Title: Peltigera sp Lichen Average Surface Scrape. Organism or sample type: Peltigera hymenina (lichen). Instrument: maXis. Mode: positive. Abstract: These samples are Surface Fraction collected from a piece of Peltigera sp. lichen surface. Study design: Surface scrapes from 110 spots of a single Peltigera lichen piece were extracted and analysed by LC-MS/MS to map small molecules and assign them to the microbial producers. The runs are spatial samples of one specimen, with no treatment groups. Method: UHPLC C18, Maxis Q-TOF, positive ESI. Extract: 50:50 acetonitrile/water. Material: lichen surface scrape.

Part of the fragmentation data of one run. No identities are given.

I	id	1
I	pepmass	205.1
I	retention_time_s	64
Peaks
m/z 205.1, Int. 100
m/z 203.1, Int. 10
m/z 145.9, Int. 7
m/z 130.0, Int. 6
m/z 205.1, Int. 6
m/z 166.8, Int. 5
m/z 158.0, Int. 5
m/z 86.4, Int. 5
m/z 205.3, Int. 5
m/z 81.1, Int. 5
m/z 202.6, Int. 5
m/z 75.2, Int. 4
m/z 131.0, Int. 4
m/z 161.5, Int. 4
m/z 52.7, Int. 4
m/z 144.1, Int. 4
m/z 98.3, Int. 4
m/z 142.0, Int. 4
//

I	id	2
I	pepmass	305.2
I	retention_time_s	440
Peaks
m/z 305.2, Int. 100
m/z 263.9, Int. 17
m/z 291.4, Int. 7
m/z 252.4, Int. 7
m/z 193.5, Int. 7
m/z 227.0, Int. 7
m/z 236.9, Int. 6
m/z 239.4, Int. 6
m/z 242.0, Int. 6
m/z 139.0, Int. 6
m/z 207.1, Int. 6
m/z 232.6, Int. 6
m/z 303.1, Int. 6
m/z 232.1, Int. 6
m/z 245.0, Int. 6
m/z 138.3, Int. 6
m/z 213.4, Int. 6
m/z 47.6, Int. 5
//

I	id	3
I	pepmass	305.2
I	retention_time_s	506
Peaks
m/z 305.2, Int. 100
m/z 246.9, Int. 13
m/z 179.7, Int. 9
m/z 158.2, Int. 9
m/z 167.4, Int. 9
m/z 126.7, Int. 9
m/z 253.9, Int. 8
m/z 276.9, Int. 8
m/z 303.2, Int. 8
m/z 93.8, Int. 8
m/z 186.4, Int. 8
m/z 281.9, Int. 8
m/z 268.9, Int. 8
m/z 286.9, Int. 8
m/z 81.0, Int. 8
m/z 226.9, Int. 8
m/z 172.9, Int. 7
m/z 270.4, Int. 7
//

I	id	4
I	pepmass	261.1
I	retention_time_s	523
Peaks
m/z 261.1, Int. 100
m/z 259.1, Int. 11
m/z 197.1, Int. 6
m/z 207.6, Int. 6
m/z 259.1, Int. 5
m/z 130.6, Int. 5
m/z 192.7, Int. 5
m/z 235.8, Int. 5
m/z 177.0, Int. 5
m/z 152.2, Int. 5
m/z 258.1, Int. 5
m/z 134.6, Int. 5
m/z 135.6, Int. 5
m/z 159.0, Int. 5
m/z 185.3, Int. 5
m/z 150.4, Int. 5
m/z 257.6, Int. 4
m/z 207.2, Int. 4
//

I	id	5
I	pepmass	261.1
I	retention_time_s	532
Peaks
m/z 261.1, Int. 100
m/z 259.1, Int. 11
m/z 228.0, Int. 7
m/z 200.0, Int. 5
m/z 180.0, Int. 5
m/z 261.0, Int. 4
m/z 203.4, Int. 4
m/z 125.3, Int. 4
m/z 140.5, Int. 4
m/z 208.5, Int. 4
m/z 211.4, Int. 4
m/z 219.2, Int. 4
m/z 112.3, Int. 4
m/z 81.8, Int. 4
m/z 235.3, Int. 4
m/z 154.9, Int. 4
m/z 180.1, Int. 4
m/z 54.9, Int. 3
//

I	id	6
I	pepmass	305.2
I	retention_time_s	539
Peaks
m/z 305.2, Int. 100
m/z 263.9, Int. 11
m/z 281.9, Int. 8
m/z 245.9, Int. 8
m/z 155.9, Int. 7
m/z 258.9, Int. 7
m/z 236.9, Int. 7
m/z 237.9, Int. 7
m/z 286.0, Int. 7
m/z 289.4, Int. 7
m/z 184.4, Int. 6
m/z 193.6, Int. 6
m/z 249.1, Int. 6
m/z 252.0, Int. 6
m/z 155.1, Int. 6
m/z 262.9, Int. 6
m/z 69.9, Int. 6
m/z 262.9, Int. 6
//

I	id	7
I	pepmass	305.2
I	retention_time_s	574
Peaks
m/z 305.2, Int. 100
m/z 263.9, Int. 11
m/z 78.6, Int. 9
m/z 110.0, Int. 9
m/z 93.0, Int. 8
m/z 241.0, Int. 8
m/z 269.9, Int. 8
m/z 153.1, Int. 8
m/z 255.4, Int. 8
m/z 130.2, Int. 8
m/z 286.9, Int. 8
m/z 266.6, Int. 7
m/z 227.9, Int. 7
m/z 230.9, Int. 7
m/z 86.3, Int. 7
m/z 282.9, Int. 7
m/z 226.9, Int. 7
m/z 203.1, Int. 7
//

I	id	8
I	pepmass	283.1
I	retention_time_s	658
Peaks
m/z 283.1, Int. 100
m/z 211.1, Int. 23
m/z 281.1, Int. 7
m/z 139.0, Int. 5
m/z 283.2, Int. 5
m/z 132.0, Int. 5
m/z 181.2, Int. 5
m/z 260.8, Int. 5
m/z 281.2, Int. 5
m/z 134.1, Int. 4
m/z 168.4, Int. 4
m/z 142.2, Int. 4
m/z 233.1, Int. 4
m/z 153.1, Int. 4
m/z 194.5, Int. 4
m/z 244.4, Int. 4
m/z 245.0, Int. 4
m/z 179.2, Int. 4
//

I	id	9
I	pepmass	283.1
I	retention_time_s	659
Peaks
m/z 283.1, Int. 100
m/z 211.1, Int. 21
m/z 281.1, Int. 7
m/z 212.1, Int. 7
m/z 133.1, Int. 7
m/z 283.2, Int. 5
m/z 79.9, Int. 5
m/z 199.7, Int. 4
m/z 111.5, Int. 4
m/z 272.3, Int. 4
m/z 167.0, Int. 4
m/z 169.2, Int. 4
m/z 173.3, Int. 4
m/z 202.9, Int. 4
m/z 206.6, Int. 4
m/z 239.5, Int. 4
m/z 74.7, Int. 4
m/z 236.6, Int. 4
//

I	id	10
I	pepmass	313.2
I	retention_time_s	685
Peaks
m/z 313.2, Int. 100
m/z 311.3, Int. 13
m/z 311.2, Int. 8
m/z 251.2, Int. 7
m/z 80.1, Int. 6
m/z 178.0, Int. 6
m/z 279.1, Int. 6
m/z 283.0, Int. 5
m/z 152.9, Int. 5
m/z 177.6, Int. 5
m/z 126.6, Int. 5
m/z 205.0, Int. 5
m/z 271.2, Int. 5
m/z 311.2, Int. 5
m/z 179.1, Int. 4
m/z 142.1, Int. 4
m/z 313.0, Int. 4
m/z 67.4, Int. 4
//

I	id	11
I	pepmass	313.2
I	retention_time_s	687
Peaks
m/z 313.2, Int. 100
m/z 310.3, Int. 9
m/z 311.2, Int. 7
m/z 311.3, Int. 6
m/z 142.6, Int. 6
m/z 218.0, Int. 6
m/z 313.1, Int. 6
m/z 281.0, Int. 6
m/z 265.9, Int. 5
m/z 175.0, Int. 5
m/z 131.4, Int. 5
m/z 58.0, Int. 5
m/z 248.7, Int. 5
m/z 305.7, Int. 5
m/z 189.0, Int. 5
m/z 251.2, Int. 5
m/z 272.9, Int. 5
m/z 196.0, Int. 5
//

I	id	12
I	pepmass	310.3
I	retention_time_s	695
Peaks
m/z 310.3, Int. 100
m/z 186.2, Int. 9
m/z 232.5, Int. 8
m/z 136.3, Int. 7
m/z 225.4, Int. 7
m/z 289.4, Int. 7
m/z 132.1, Int. 7
m/z 147.1, Int. 7
m/z 165.1, Int. 7
m/z 128.9, Int. 7
m/z 213.9, Int. 7
m/z 271.0, Int. 7
m/z 130.5, Int. 6
m/z 212.1, Int. 6
m/z 225.0, Int. 6
m/z 243.0, Int. 6
m/z 289.9, Int. 6
m/z 271.9, Int. 6
//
